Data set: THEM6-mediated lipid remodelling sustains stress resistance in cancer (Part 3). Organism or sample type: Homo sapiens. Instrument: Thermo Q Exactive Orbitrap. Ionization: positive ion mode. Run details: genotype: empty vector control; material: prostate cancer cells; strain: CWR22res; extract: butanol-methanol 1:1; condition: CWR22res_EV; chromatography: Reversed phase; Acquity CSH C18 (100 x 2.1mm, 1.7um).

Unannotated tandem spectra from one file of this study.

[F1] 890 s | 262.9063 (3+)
412.1627:2.9 311.9203:2.6 262.9069:6.8 244.8956:16.0 178.9663:2.4 164.9295:100.0 142.9481:15.7 121.8361:2.2 91.2947:4.0 87.9713:2.5 78.8145:2.4 63.1827:2.6.

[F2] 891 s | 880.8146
700.9683:76.4 606.5450:85.0 580.5226:100.0 408.1315:75.0 241.7320:62.5 178.0021:66.4 147.0431:78.1 125.8360:57.9.

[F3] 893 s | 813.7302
813.7288:100.0 797.6134:18.2 669.4969:17.1 514.4103:15.2 451.0654:13.3 70.8799:10.6.

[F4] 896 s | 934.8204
649.5185:100.0 463.5961:24.0 451.6855:21.5 266.6274:23.5 159.5914:17.7 158.5527:20.7 149.2715:18.5 114.8131:24.7 109.8415:22.1 91.2956:24.2 65.6189:15.8.

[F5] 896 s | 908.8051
812.6483:13.7 651.5289:30.8 623.4996:100.0 227.8033:11.3 182.2309:13.0 179.1355:11.1 134.8640:10.5 79.0079:9.7.

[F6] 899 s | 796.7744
551.5326:47.2 537.5201:48.9 523.5020:100.0 483.2923:34.4 404.8447:51.8 92.0271:25.6 71.0854:30.2 57.0701:42.1.

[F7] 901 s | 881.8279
674.5620:32.1 607.5483:100.0 606.5518:56.2 582.5426:65.1 581.5373:64.0 580.5269:92.6 579.5251:60.5 578.5193:37.1 559.5471:33.5 199.0630:27.4 182.0485:31.5 147.9388:29.7 116.9347:29.5.

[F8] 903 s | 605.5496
605.5546:100.0 262.8004:53.7 203.3232:39.7 201.4128:47.7 103.1305:40.6 91.2932:66.9 68.1030:38.5 61.2110:38.6 56.7685:35.8.

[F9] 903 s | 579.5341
469.4056:100.0 101.9705:84.1 71.0852:92.2 70.0481:79.8 65.9590:70.8 61.9036:75.8 55.0585:61.5.

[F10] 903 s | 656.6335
369.3517:100.0 91.2930:46.7 79.6297:22.8.

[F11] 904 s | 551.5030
551.5021:100.0 386.4785:66.0 247.4126:55.2 206.5836:64.3 199.6143:70.8 94.1463:54.3 82.6148:59.1 72.7771:50.1 56.7413:43.2.

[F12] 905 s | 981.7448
905.4844:22.8 883.7726:100.0 822.4224:20.2 418.6983:25.8 295.9699:25.8 291.9931:23.3 235.9298:21.8 180.1502:19.2.

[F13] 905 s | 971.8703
395.1227:100.0 326.0562:87.8 297.2113:91.3 181.0882:97.2 97.0248:77.1 81.8795:69.8.

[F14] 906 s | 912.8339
784.8126:58.0 715.1580:56.3 565.5562:100.0 147.0223:38.8 147.0083:43.9 101.9568:40.7 99.8978:49.1 92.0179:42.5 85.1009:88.7 71.0854:84.0.

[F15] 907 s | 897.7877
897.7849:100.0 631.1567:23.3 580.0281:22.3 324.2535:17.9 158.1785:16.5 73.0628:16.3 68.0892:14.5.

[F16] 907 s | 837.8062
580.5231:81.3 579.5207:100.0 578.5225:83.6 84.0897:46.5.

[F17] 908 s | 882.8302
648.3534:100.0 388.2450:81.3 192.0895:87.4 138.8885:77.3.

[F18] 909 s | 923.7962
923.7924:100.0 474.1681:27.6 453.9429:29.5 197.0281:22.5 196.1049:22.9 117.8877:23.3.

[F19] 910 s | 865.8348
592.5623:100.0 591.5608:82.0 565.5423:78.6 564.5374:77.7 425.7484:66.9 417.9120:63.7 405.3438:67.0 181.9189:54.9 97.1010:89.2.

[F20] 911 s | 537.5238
537.5219:84.2 504.9238:57.6 440.2978:51.4 245.2274:63.1 122.9197:46.2 85.1010:100.0 76.0803:51.0 71.0853:82.6 57.0700:86.1.

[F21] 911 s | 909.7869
909.7773:100.0 248.0900:28.7 131.8753:22.8 118.0614:19.0 111.0824:19.5 66.0852:20.7.

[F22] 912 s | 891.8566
618.5546:100.0 351.2127:95.1 125.2345:77.9 94.4048:77.4 79.5914:76.4.

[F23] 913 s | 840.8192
794.0385:80.6 567.5493:84.4 566.5482:100.0 565.5453:69.7 415.9289:57.5 136.0482:51.9 116.8387:57.8 71.0854:62.7 69.9219:47.2.

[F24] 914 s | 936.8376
906.0313:46.0 651.5259:100.0 641.0516:54.9 606.6530:42.8 466.2392:47.9 324.9972:40.4 282.3027:40.1 230.8963:43.2 158.9174:46.9 150.9242:35.4 88.9930:33.0 66.0989:32.0.

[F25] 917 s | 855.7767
855.7693:100.0 758.2185:20.8 560.2747:21.8 467.1566:22.1 334.7364:20.6 284.6976:20.3 206.8632:17.3 197.0060:20.2 152.0476:17.5.

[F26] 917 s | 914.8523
779.6145:100.0 734.5429:93.3 402.8128:93.8 401.9751:94.7 277.1570:95.7 262.8921:85.8 172.9264:88.7.

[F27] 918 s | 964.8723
852.1473:79.4 619.5974:100.0 285.8364:61.5 71.9998:46.6.

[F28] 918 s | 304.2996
304.2985:100.0 278.8148:6.2 244.8948:7.0 240.2005:6.4 219.2547:6.5 212.2370:6.2 199.1692:15.6 164.9295:13.3 127.9609:5.2 118.8957:5.7 111.1165:35.9 65.0879:4.7.

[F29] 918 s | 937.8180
937.8142:100.0 873.2033:8.9 549.6505:7.3 155.1503:6.9 124.9715:6.6 101.0595:6.6 75.9381:5.9.

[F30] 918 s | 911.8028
911.7966:100.0 737.4726:11.1 691.2715:11.8 448.6507:10.7 436.4485:9.4 405.9496:11.5 353.9236:9.1 351.8668:9.3 95.0603:8.3 83.9142:7.5.

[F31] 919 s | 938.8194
938.8203:100.0 933.7867:8.3 911.9452:9.2 768.7231:8.4 653.5462:20.9 619.8184:9.1 593.5844:26.5 553.8404:7.3 424.2818:7.4 238.1064:6.7 99.9392:7.3 95.8845:7.1 85.1011:10.0 71.0855:9.4.

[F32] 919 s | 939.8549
923.8837:70.3 777.2269:67.8 738.7999:87.5 654.5505:100.0 358.8992:79.4 134.9300:56.6 118.8687:57.5 88.9540:48.4.

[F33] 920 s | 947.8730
654.6309:81.5 532.9166:76.7 270.3963:74.6 198.5191:73.2 190.7117:77.7 185.2618:66.8 129.6296:54.4 122.7910:68.9 91.5568:54.3 91.2939:100.0 88.5011:67.8 87.3921:65.3 83.4170:56.1 73.1823:56.8.

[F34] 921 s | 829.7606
829.7546:100.0 497.8777:29.5 380.1326:28.7 354.1201:27.2 66.0758:28.9.

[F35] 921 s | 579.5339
575.5740:91.7 513.3581:97.0 77.0079:77.1 56.0599:100.0.

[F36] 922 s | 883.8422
610.5722:43.2 609.5714:40.4 608.5725:28.5 582.5429:76.2 581.5373:100.0 580.5392:58.1 565.3299:12.1 553.5112:12.6 497.8572:11.2 350.2835:10.4 245.9022:11.7 213.9694:9.9 198.0291:11.3 156.9193:11.1 71.0857:8.6 63.0336:8.8.

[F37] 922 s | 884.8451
610.5630:100.0 583.5419:95.8 582.5356:75.4 347.8703:55.5 143.1729:62.0 83.0252:52.3.

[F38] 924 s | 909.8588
607.5552:100.0 536.7093:78.6 462.3682:77.5 404.2939:84.8 340.7096:76.2 68.9730:66.0.

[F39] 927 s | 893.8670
593.5652:100.0 119.6753:93.0 91.2932:89.6 76.4520:73.7 68.4890:81.1.

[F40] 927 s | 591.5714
296.9240:87.7 161.7572:95.5 91.2958:100.0 91.2905:88.9 60.6670:72.2.

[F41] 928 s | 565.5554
565.5501:100.0 436.9765:28.8 269.1120:34.5 226.9898:30.7 210.2537:31.6 128.1623:28.1 85.1011:67.5 71.0854:90.6 57.0700:90.2 57.0337:41.8.

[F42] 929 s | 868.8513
594.5771:100.0 435.1187:51.0 266.0242:50.8 261.1664:50.9 118.8711:41.9 89.0591:38.8 71.9654:44.1 71.0854:64.4 70.0782:44.5.

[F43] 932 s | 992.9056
891.4495:63.1 820.5940:70.0 647.6301:100.0 570.6466:69.5 496.5292:63.3 172.1552:70.3 171.8064:64.3 110.9579:49.7 69.0597:43.4.

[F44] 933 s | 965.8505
965.8470:100.0 773.7682:8.8 351.3622:9.0 241.4540:6.1 214.4183:7.5 148.2369:6.0 126.8019:6.1 125.2531:6.2 100.8054:5.8 70.4161:5.3.

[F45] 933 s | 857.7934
857.7906:100.0 702.6636:22.7 321.3238:25.2 296.1920:20.7.

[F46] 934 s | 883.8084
883.8054:100.0 882.1282:25.4 404.1114:24.5 110.0939:18.1.

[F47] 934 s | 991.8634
991.8588:100.0 881.3399:11.7 773.4538:11.2 541.9836:10.7 431.4171:11.8 276.8057:10.6.

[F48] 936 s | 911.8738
814.3470:69.0 637.6070:60.1 608.5664:100.0 481.4417:62.6 206.0642:53.4 103.0091:57.5 87.0053:52.5 77.0841:43.4.

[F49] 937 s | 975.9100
893.9324:100.0 623.8477:84.8 547.2701:92.8 256.0282:82.6.

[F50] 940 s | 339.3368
339.3357:100.0 336.7590:6.4 215.7767:6.0 164.9645:6.0 146.8926:6.3 142.9479:73.9 116.0831:7.6 84.0805:24.9 71.0964:5.5.

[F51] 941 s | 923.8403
923.8390:100.0 841.5944:10.6 664.6247:10.3 650.6097:13.8 649.6038:11.1 636.5976:10.6 633.8364:9.6 522.8869:9.6 218.7737:8.2.

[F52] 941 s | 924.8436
924.8443:100.0 730.0563:16.5 582.7117:13.5 503.2113:17.2 308.0164:13.6 89.9862:10.2 89.0166:11.6.

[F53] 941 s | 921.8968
899.4503:68.4 648.6255:87.3 647.6219:100.0 622.6268:77.0 621.6068:80.0 539.4101:64.6 325.3148:61.9 85.1011:58.7 78.9453:60.5.

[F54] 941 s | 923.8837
650.6155:99.8 314.5652:100.0 271.7120:91.2 102.6497:80.0 86.5606:70.3.

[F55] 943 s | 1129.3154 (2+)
2100.9629:93.6 2028.7709:100.0 1920.1641:81.0 830.6768:65.8 556.1705:83.1 555.0428:60.9 463.2727:57.5 266.9613:48.3 164.6619:41.2.

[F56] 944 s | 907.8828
613.2377:100.0 545.2667:97.8 336.5550:90.1 68.3644:92.2 67.6311:70.0.

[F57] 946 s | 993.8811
993.8815:100.0 939.4078:16.7 610.0511:16.0 234.1145:16.2 232.8632:14.4 144.9726:13.2 86.1175:12.0.

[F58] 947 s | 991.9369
717.6648:53.0 692.6456:97.7 691.6459:100.0 579.5221:53.3 578.5214:87.2 491.4077:48.3 241.9846:41.4.

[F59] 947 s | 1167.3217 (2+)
1570.8652:97.6 1126.8137:88.9 840.2023:79.0 399.8208:63.1 355.0721:100.0 297.0432:59.7 285.9351:64.5 254.9056:58.7.

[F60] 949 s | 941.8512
941.8513:100.0 525.0033:20.9 287.2583:20.3 271.5275:22.3 259.5729:19.3 147.3990:19.5 131.5343:17.3 130.6975:17.9.
